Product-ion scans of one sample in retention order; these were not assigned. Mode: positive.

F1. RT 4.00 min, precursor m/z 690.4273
# mass/charge	I
89.0593	593
133.0870	1158
215.1281	9042
216.1340	875
259.1549	1715
303.1814	1122
347.2046	680
655.3922	796
673.3851	861
690.4314	9999

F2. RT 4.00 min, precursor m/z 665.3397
# mass/charge	I
121.1002	684
137.0607	614
265.1621	666
318.7472	702
319.1505	684
454.2357	632
532.2292	719
607.3016	754
622.0338	1299
665.3380	9999

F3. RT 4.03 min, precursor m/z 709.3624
# mass/charge	I
80.0291	748
133.0843	1305
225.1887	729
452.0265	729
498.8569	768
591.3528	710
657.1273	979
707.3263	748
707.3903	1382
709.3621	9999

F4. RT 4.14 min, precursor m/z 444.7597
# mass/charge	I
111.0740	4799
121.0750	5068
175.1357	6000
189.1077	5331
215.1305	9999
237.0771	7734
281.1362	5600
425.3112	7201
426.4896	4934
427.7459	4665

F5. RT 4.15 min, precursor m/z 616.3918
# mass/charge	I
229.1449	9999
243.9423	9149
244.9230	5087
245.9375	7275
246.9224	8124
247.9322	5756
290.9246	4375
331.9541	7680
540.0071	7587
616.3835	6786

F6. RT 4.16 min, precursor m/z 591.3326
# mass/charge	I
133.0872	2622
168.1066	1011
177.1122	1553
188.1056	883
199.1291	1766
217.1139	954
221.1375	997
399.8932	769
466.2403	1495
591.3329	9999

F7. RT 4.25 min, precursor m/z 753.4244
# mass/charge	I
79.0563	1218
133.0856	1058
146.0933	1218
313.1290	1025
496.0063	1571
674.4866	1443
729.6497	1122
750.3996	1025
751.4697	1859
753.4294	9999

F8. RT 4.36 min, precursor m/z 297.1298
# mass/charge	I
95.0822	1053
97.1024	1219
143.1137	1053
155.1041	776
177.1298	748
198.9653	776
235.1323	914
279.2285	1551
295.1521	4404
297.1337	9999

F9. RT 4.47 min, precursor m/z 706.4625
# mass/charge	I
133.0824	1549
143.1062	9999
239.1561	879
445.2578	841
514.6796	861
523.0371	803
662.0455	879
689.4302	1510
703.2217	1664
706.4628	8930

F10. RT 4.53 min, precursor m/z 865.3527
# mass/charge	I
161.1314	8478
397.6878	8041
422.1667	7823
439.2277	7605
602.2245	9999
646.7552	8478
690.5132	8907
817.3831	8041
861.3582	9562
862.3998	7605

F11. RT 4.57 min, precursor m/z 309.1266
# mass/charge	I
126.1020	7330
149.0140	8001
155.0940	7330
165.1312	9328
184.8226	6331
206.0738	7330
265.0896	9999
285.8343	9328
287.2803	9999
307.1439	9660

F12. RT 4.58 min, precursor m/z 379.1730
# mass/charge	I
177.1321	1971
204.9561	914
227.2024	1000
241.1566	943
263.1754	1028
315.1223	1028
319.1500	2514
320.1670	972
362.2371	972
379.1699	9999

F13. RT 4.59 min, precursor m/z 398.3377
# mass/charge	I
113.9656	408
133.9672	497
175.1086	651
261.1924	421
331.1688	408
337.1596	472
368.0087	434
377.0233	395
381.3578	408
398.3401	9999

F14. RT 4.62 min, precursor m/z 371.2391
# mass/charge	I
119.0844	1380
121.1101	1380
122.0951	1246
171.1185	1717
177.1306	1346
237.1407	2524
341.2406	1077
369.1842	1313
369.2220	1683
371.2354	9999

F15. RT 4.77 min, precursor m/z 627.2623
# mass/charge	I
373.9640	543
456.9911	858
477.9987	829
542.0316	873
560.0259	729
623.0358	1488
624.0364	9999
624.3199	701
625.0324	2303
627.2579	1402

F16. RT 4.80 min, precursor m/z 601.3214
# mass/charge	I
177.1129	937
225.0101	966
225.1133	1221
299.1780	1648
355.1369	994
539.2408	1391
573.0241	1051
599.2590	3181
599.3112	1932
601.3163	9999

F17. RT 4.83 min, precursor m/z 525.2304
# mass/charge	I
85.0692	1026
145.1023	1207
203.1465	1187
241.1816	925
465.2128	2575
471.7767	1086
523.2164	1106
523.3119	1489
523.3921	785
525.2336	9999

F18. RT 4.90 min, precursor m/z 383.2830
# mass/charge	I
133.0840	212
171.1382	9999
172.1414	1164
365.2546	1003
366.2458	219
381.1845	232

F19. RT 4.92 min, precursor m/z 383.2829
# mass/charge	I
133.0876	300
171.1380	9999
172.1431	979
365.2534	1492
381.1950	271

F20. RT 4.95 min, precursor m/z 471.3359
# mass/charge	I
89.0592	363
133.0869	502
171.1380	9999
172.1420	1154
453.3063	1604
454.3104	548
469.2028	221
471.3328	245

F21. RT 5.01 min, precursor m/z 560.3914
# mass/charge	I
89.0597	498
133.0857	479
171.1382	9999
172.1412	1111
177.1116	322
541.3589	2075
542.3620	572
558.3849	4506
560.3933	259

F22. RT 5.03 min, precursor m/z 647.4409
# mass/charge	I
89.0593	649
133.0854	659
171.1376	9999
172.1417	952
177.1129	341
303.2137	237
629.4111	2066
630.4155	735
631.4156	222
647.4402	3242

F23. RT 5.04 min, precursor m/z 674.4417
# mass/charge	I
89.0597	630
133.0852	944
171.1377	9999
172.1402	1103
177.1105	710
221.1374	350
303.2235	365
674.4451	401

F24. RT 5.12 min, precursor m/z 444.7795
# mass/charge	I
89.0615	1278
127.1122	673
133.0821	838
171.1394	9999
172.1407	1044
227.2157	563
388.1587	646
396.1398	563
429.1107	687
441.1120	687

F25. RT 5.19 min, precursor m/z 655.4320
# mass/charge	I
98.9844	1777
325.2516	3459
343.1253	1958
353.2465	2458
357.1399	1583
371.2558	9999
389.2692	7446
390.2705	1653
653.2804	1805
655.4268	1694

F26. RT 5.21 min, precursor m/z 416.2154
# mass/charge	I
107.0879	268
119.0849	9999
120.0894	1030
133.0621	216
135.0803	1339
147.0676	267
281.1355	262

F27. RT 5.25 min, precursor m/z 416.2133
# mass/charge	I
91.0541	237
119.0852	9999
120.0898	1254
129.0546	257
133.0648	232
135.0800	1274
221.1535	544
357.1434	237
391.1542	302
416.2131	508

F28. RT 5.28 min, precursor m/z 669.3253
# mass/charge	I
343.1273	1228
357.1481	9999
358.1522	1050
359.1344	792
375.1565	1485
448.2444	752
489.3383	1327
490.3381	772
666.3792	1406
667.2887	931

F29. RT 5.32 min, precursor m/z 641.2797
# mass/charge	I
131.0833	921
143.0866	1256
399.2190	954
462.2195	837
519.2509	1390
579.2788	2143
581.2535	3618
582.2764	1759
639.2986	6987
641.2787	9999

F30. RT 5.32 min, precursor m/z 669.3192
# mass/charge	I
268.3032	562
357.0945	409
357.1485	9999
358.1538	1111
359.1461	1265
490.3569	562
521.9119	447
666.4036	817
667.3407	421
667.4205	447

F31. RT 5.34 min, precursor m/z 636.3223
# mass/charge	I
157.1043	6259
194.0647	3095
199.1479	9999
257.1948	3676
499.2539	3225
557.2976	4516
559.2687	6259
579.2739	3161
617.1658	3095
634.3608	4450

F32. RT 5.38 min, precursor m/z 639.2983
# mass/charge	I
91.0544	2106
133.0861	1610
185.1550	1517
231.9990	1610
519.2596	2198
521.2398	2013
579.2792	2663
581.2573	2384
637.3203	2446
639.3032	9999

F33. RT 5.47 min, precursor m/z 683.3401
# mass/charge	I
177.1196	1018
185.1304	1131
200.1346	1289
357.1479	9999
358.1432	1628
371.1677	6176
372.1650	1471
679.4533	950
680.4595	950
681.3132	973

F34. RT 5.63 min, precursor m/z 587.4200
# mass/charge	I
89.0593	483
133.0860	356
177.1110	303
199.1695	9999
200.1735	1332
569.3890	1434
570.3949	492
587.4208	1110

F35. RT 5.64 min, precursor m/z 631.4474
# mass/charge	I
89.0599	463
133.0856	611
177.1127	295
199.1696	9999
200.1726	1316
613.4137	1351
614.4233	384
631.4478	1510

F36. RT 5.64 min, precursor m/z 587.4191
# mass/charge	I
89.0600	360
133.0858	455
199.1694	9999
200.1727	1362
569.3904	1262
570.3911	508
587.4186	1333

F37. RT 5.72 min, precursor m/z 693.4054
# mass/charge	I
133.0852	498
199.1734	563
227.2097	498
349.1807	573
363.1692	413
371.1619	1691
633.3040	460
637.3102	441
691.4601	807
693.4031	9999

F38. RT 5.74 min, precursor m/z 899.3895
# mass/charge	I
158.1126	1183
177.1169	1479
337.2113	1420
719.3307	1479
776.3528	1568
837.3810	1982
839.3584	1656
896.4261	1804
897.4208	5590
899.3932	9999

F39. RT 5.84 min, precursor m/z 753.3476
# mass/charge	I
183.1143	4887
253.1990	5109
301.1469	4518
373.2496	4961
453.2636	5481
573.3101	9999
633.3351	7704
693.3480	7184
694.3511	4887
695.3456	7256

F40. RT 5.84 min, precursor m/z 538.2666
# mass/charge	I
136.0273	5408
155.0660	5902
166.0956	9999
171.1378	6063
188.1064	6063
299.1792	7378
417.2163	7538
477.2620	8523
490.3081	8359
538.2720	7538

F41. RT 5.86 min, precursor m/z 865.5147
# mass/charge	I
125.1374	1020
171.1362	1274
215.1284	1332
217.1614	1105
227.0777	1105
273.0203	963
524.3388	1020
803.2712	1077
862.5649	1784
865.5139	9999

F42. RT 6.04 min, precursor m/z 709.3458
# mass/charge	I
297.2430	892
298.2439	720
409.2331	1315
529.2765	1831
649.3139	720
650.3289	1017
651.3554	939
706.4357	782
707.3909	798
709.3436	9999

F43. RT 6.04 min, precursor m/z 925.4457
# mass/charge	I
305.2276	3047
825.5476	5161
826.5555	2293
865.4093	3225
866.4454	2365
867.4033	5449
922.0149	6020
923.0109	3942
923.4321	2330
925.4489	9999

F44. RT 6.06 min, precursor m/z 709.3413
# mass/charge	I
89.0541	1218
135.1152	1218
297.2379	1239
469.2631	1326
529.2708	1261
589.3160	1826
649.3329	1631
705.4565	1543
707.4279	1218
709.3396	9999

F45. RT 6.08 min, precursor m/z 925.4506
# mass/charge	I
159.1242	1778
161.8395	1927
179.0791	2259
237.1767	1852
685.3538	2519
865.4142	3520
866.4754	1742
922.0087	9999
923.0230	2112
923.4497	3483

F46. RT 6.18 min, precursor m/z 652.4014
# mass/charge	I
85.0990	2818
89.0590	5366
133.0856	6507
177.1124	3381
221.1379	4109
232.1299	4055
247.2039	3236
291.2305	2946
650.7491	6256
652.3956	9999

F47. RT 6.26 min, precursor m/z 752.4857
# mass/charge	I
133.0855	191
227.2015	194
228.2044	151
551.3027	270
749.4503	436
749.9495	466
750.4572	195
752.4855	9999

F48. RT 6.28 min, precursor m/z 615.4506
# mass/charge	I
89.0591	467
133.0856	597
177.1133	297
227.2009	9999
228.2045	1631
229.2080	203
597.4227	1830
598.4237	644
615.4514	2086

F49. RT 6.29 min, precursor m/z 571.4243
# mass/charge	I
89.0592	441
133.0858	468
177.1122	255
227.2011	9999
228.2046	1516
229.2078	203
553.3947	1525
554.3983	575
571.4241	1016

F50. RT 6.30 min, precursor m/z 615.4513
# mass/charge	I
89.0595	386
133.0856	554
177.1119	215
227.2010	9999
228.2041	1526
597.4215	1470
598.4259	483
615.4515	1459

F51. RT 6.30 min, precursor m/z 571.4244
# mass/charge	I
89.0589	339
133.0858	416
177.1131	229
227.2010	9999
228.2042	1523
553.3961	1620
554.3987	508
571.4249	1029

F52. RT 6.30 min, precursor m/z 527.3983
# mass/charge	I
89.0596	316
133.0848	242
227.2010	9999
228.2044	1515
509.3690	1554
510.3732	410
527.3978	490

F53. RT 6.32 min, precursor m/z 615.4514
# mass/charge	I
89.0593	380
133.0863	563
177.1111	237
227.2007	9999
228.2044	1523
597.4211	1337
598.4242	526
615.4511	1473

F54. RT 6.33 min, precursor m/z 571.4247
# mass/charge	I
89.0595	402
133.0853	494
177.1121	255
227.2008	9999
228.2044	1474
553.3945	1788
554.3981	584
571.4247	987

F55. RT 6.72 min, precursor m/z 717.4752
# mass/charge	I
89.0616	215
133.0856	621
159.1142	256
177.1167	228
184.0744	393
227.1792	278
227.2004	762
283.2599	219
715.9620	260
717.4770	9999

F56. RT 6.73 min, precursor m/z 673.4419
# mass/charge	I
124.0828	412
131.0854	348
133.1002	365
227.2028	624
243.1583	377
308.2668	442
669.5038	330
670.3715	400
671.9347	436
673.4498	9999

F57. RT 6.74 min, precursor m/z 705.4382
# mass/charge	I
87.0390	439
89.0596	589
133.0818	396
166.0909	359
177.1117	423
227.2026	685
701.4127	332
702.4692	412
703.4063	412
705.4393	9999

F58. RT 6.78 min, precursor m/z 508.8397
# mass/charge	I
89.0588	1089
133.0847	507
166.0926	499
210.1191	442
227.1995	1553
228.2058	412
255.2324	9999
256.2337	1848
447.2718	473
507.2935	1896

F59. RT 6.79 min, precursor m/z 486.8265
# mass/charge	I
83.0849	446
89.0588	1238
133.0849	659
211.2044	1111
212.2117	626
255.2335	9999
256.2359	1590
265.1556	459
293.2026	426
485.3055	885

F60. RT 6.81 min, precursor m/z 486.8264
# mass/charge	I
109.1000	591
133.0867	998
211.2095	679
255.2316	9999
256.2349	2147
315.2133	530
478.3155	978
485.2648	720
485.3040	1168
486.8317	890

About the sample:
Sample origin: Homo sapiens
Instrument: maXis
Study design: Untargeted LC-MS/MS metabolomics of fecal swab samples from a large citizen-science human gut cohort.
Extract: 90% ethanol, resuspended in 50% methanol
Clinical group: healthy
Material: feces
Project: AmericanGut3K dataset
